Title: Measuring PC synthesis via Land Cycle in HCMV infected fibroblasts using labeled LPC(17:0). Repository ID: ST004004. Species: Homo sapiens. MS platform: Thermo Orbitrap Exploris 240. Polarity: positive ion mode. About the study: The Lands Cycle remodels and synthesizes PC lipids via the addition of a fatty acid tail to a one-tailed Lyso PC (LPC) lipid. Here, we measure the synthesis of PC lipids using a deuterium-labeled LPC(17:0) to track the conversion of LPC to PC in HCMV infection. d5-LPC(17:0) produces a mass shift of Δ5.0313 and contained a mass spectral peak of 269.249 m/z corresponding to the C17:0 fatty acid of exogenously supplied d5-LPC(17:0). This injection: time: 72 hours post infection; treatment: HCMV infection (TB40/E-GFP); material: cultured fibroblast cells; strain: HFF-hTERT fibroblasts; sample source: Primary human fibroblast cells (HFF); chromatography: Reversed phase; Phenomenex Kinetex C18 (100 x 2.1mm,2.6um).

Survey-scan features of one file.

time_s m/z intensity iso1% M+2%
290 518.3235 1.0e5 - -
290 638.4023 6.2e4 - -
290 355.2816 1.4e5 - -
290 667.4699 1.4e5 - -
290 666.4337 8.6e4 - -
290 760.5770 7.8e4 - -
290 438.2978 6.6e4 - -
290 599.4073 6.3e4 - -
291 662.4387 3.4e5 54 -
291 536.3622 1.9e5 - -
291 339.2505 1.6e5 - -
291 595.3270 1.6e5 - -
291 506.3240 1.4e5 - -
291 420.3318 1.2e5 - -
291 299.2578 1.1e5 - -
291 548.3708 1.1e5 - -
291 665.4993 9.9e4 70 -
291 614.4265 7.3e4 - -
291 642.3422 6.5e4 - -
291 396.3472 6.4e4 - -
292 846.6496 2.2e5 50 -
292 468.3082 2.1e5 37 -
292 627.4385 2.0e5 - -
292 698.4596 1.2e5 - -
292 281.2667 1.2e5 - -
292 673.3428 9.9e4 - -
292 288.9219 8.7e4 - -
292 710.4599 7.0e4 - -
292 651.3785 6.3e4 - -
293 599.3388 2.7e5 29 -
293 622.4075 2.0e5 40 -
293 490.2903 1.7e5 31 -
293 622.3459 1.6e5 - -
293 516.3057 1.3e5 - -
293 475.2969 1.2e5 49 -
293 661.4911 8.2e4 - -
293 556.3391 7.4e4 - -
294 209.1172 2.5e5 - -
294 494.3241 1.9e5 - -
294 613.4229 1.5e5 - -
294 512.2723 8.9e4 - -
294 302.2453 8.3e4 - -
294 473.3398 7.7e4 - -
294 278.2113 7.5e4 - -
294 512.4156 6.9e4 - -
294 568.3629 6.7e4 - -
294 597.3238 6.6e4 - -
294 605.3558 4.0e5 35 -
294 541.3831 2.2e5 25 -
294 716.5510 1.6e5 25 -
294 621.3207 1.6e5 - -
294 553.3422 1.5e5 - -
294 630.4782 1.1e5 - -
294 735.3135 9.3e4 - -
294 538.3502 9.2e4 - -
294 478.2951 8.5e4 - -
294 490.3161 8.5e4 - -
294 702.3993 8.4e4 - -
294 694.5196 8.3e4 - -
294 228.2322 7.7e4 - -
294 497.2788 7.6e4 - -
294 392.3104 7.3e4 - -
294 660.4231 6.7e4 - -
294 762.4566 6.6e4 - -
294 538.2875 6.3e4 - -
295 672.5251 1.6e5 38 -
295 536.3709 1.4e5 - -
295 482.3605 1.1e5 - -
295 655.4702 1.1e5 - -
295 237.2212 1.1e5 - -
295 300.2896 8.7e4 - -
295 559.3506 7.2e4 - -
296 497.3756 2.8e5 50 -
296 390.3133 1.7e5 - -
296 462.2883 9.0e4 - -
296 733.5170 7.8e4 - -
296 424.2174 7.0e4 - -
296 628.4421 6.5e4 - -
297 711.5045 1.3e5 - -
297 258.2700 1.1e5 - -
297 695.0217 1.0e5 - -
297 467.2435 8.8e4 - -
297 406.3678 8.4e4 - -
297 654.4338 7.2e4 - -
297 641.4543 6.3e4 - -
298 259.2419 4.9e5 22 -
298 651.4420 4.0e5 27 -
298 628.4991 1.8e5 - -
298 268.2634 1.4e5 - -
298 689.4909 1.2e5 - -
298 371.1012 9.3e4 - -
298 724.4752 8.8e4 - -
298 543.3814 8.7e4 - -
298 427.3030 8.5e4 - -
298 678.4601 7.9e4 - -
298 219.2107 7.3e4 - -
298 554.1757 6.4e4 - -
299 584.4730 2.1e5 29 -
299 500.3944 1.6e5 - -
299 287.2368 1.5e5 - -
299 667.4789 1.5e5 105 -
299 428.3733 1.1e5 - -
299 700.4577 2.3e5 39 -
299 904.6914 2.3e5 67 -
299 681.4854 9.9e4 - -
299 497.3692 8.1e4 - -
299 327.2293 6.5e4 - -
300 305.2474 4.5e5 23 -
300 645.4654 2.7e5 71 -
300 679.4174 2.1e5 54 -
300 545.3107 9.2e4 - -
300 355.0698 8.9e4 - -
300 527.3001 6.8e4 - -
300 695.3913 6.7e4 - -
300 625.2359 6.4e4 - -
301 278.2453 7.2e5 19 -
301 623.4522 2.4e5 83 -
301 540.4468 1.9e5 24 -
301 758.5551 1.7e5 70 -
301 461.3633 8.2e4 - -
302 532.3395 6.3e5 30 -
302 554.3214 4.4e5 26 -
302 374.3628 3.6e5 - -
302 576.3033 1.8e5 46 -
302 324.3260 1.3e5 - -
302 381.2974 9.8e4 - -
303 511.5196 4.2e5 25 -
303 391.3207 2.7e5 35 -
303 601.4392 2.1e5 97 -
303 724.4094 1.5e5 - -
303 257.2609 1.3e5 - -
303 892.5601 1.1e5 - -
303 694.4648 1.1e5 - -
303 696.3781 8.3e4 - -
304 738.4251 4.7e5 49 13
304 677.4576 2.9e5 - -
304 579.4263 2.5e5 62 -
304 370.3032 2.2e5 - -
304 659.2868 1.9e5 48 -
304 427.3893 1.1e5 - -
304 653.4546 8.3e4 - -
304 490.3839 1.6e5 68 -
304 496.4208 1.2e5 - -
304 508.3760 1.1e5 - -
304 375.3661 8.1e4 - -
304 668.4493 6.7e4 - -
305 962.7334 3.3e5 53 27
305 557.4131 2.2e5 73 -
305 774.5925 1.5e5 34 -
305 574.3863 9.7e4 - -
305 341.2684 6.8e4 - -
305 667.4697 6.4e4 38 -
306 614.5351 7.7e5 42 9
306 600.5195 2.1e5 33 -
306 336.3260 2.0e5 35 -
306 550.3866 1.5e5 - -
306 730.5670 1.4e5 43 -
306 572.4883 1.2e5 45 -
306 326.3052 1.1e5 - -
306 376.3185 9.5e4 - -
306 455.4571 8.7e4 - -
306 452.3945 7.9e4 - -
307 354.3366 2.2e5 26 -
307 482.3240 2.0e5 39 -
307 508.3397 2.0e5 32 -
307 504.3059 1.4e5 23 -
307 535.9019 1.0e5 - -
307 717.5067 9.9e4 43 -
307 367.3207 9.5e4 - -
307 551.3708 8.6e4 - -
307 526.2878 7.7e4 - -
307 294.2789 6.9e4 - -
307 398.3346 6.8e4 - -
307 1052.7658 6.7e4 - -
308 530.3217 1.3e5 - -
308 513.3872 1.3e5 56 -
308 552.3035 6.6e4 - -
308 692.4491 6.6e4 - -
308 378.2662 6.3e4 - -
308 331.2842 7.7e5 22 -
308 452.3135 8.5e4 - -
308 356.3522 8.0e4 - -
308 454.3292 6.5e4 - -
308 1008.7393 6.4e4 - -
309 529.4023 4.6e5 30 -
309 374.3072 3.6e5 20 -
309 379.2626 2.7e5 25 -
309 257.2474 1.7e5 - -
309 686.5405 1.7e5 50 -
309 457.3288 1.6e5 31 -
309 357.2806 1.2e5 - -
309 239.2369 1.2e5 - -
309 369.2401 1.1e5 - -
309 683.5425 1.1e5 36 -
309 397.2733 8.8e4 - -
309 268.2633 8.7e4 - -
309 546.3531 7.8e4 - -
309 422.2731 7.2e4 - -
309 964.7132 6.7e4 - -
310 664.4544 7.0e5 30 7
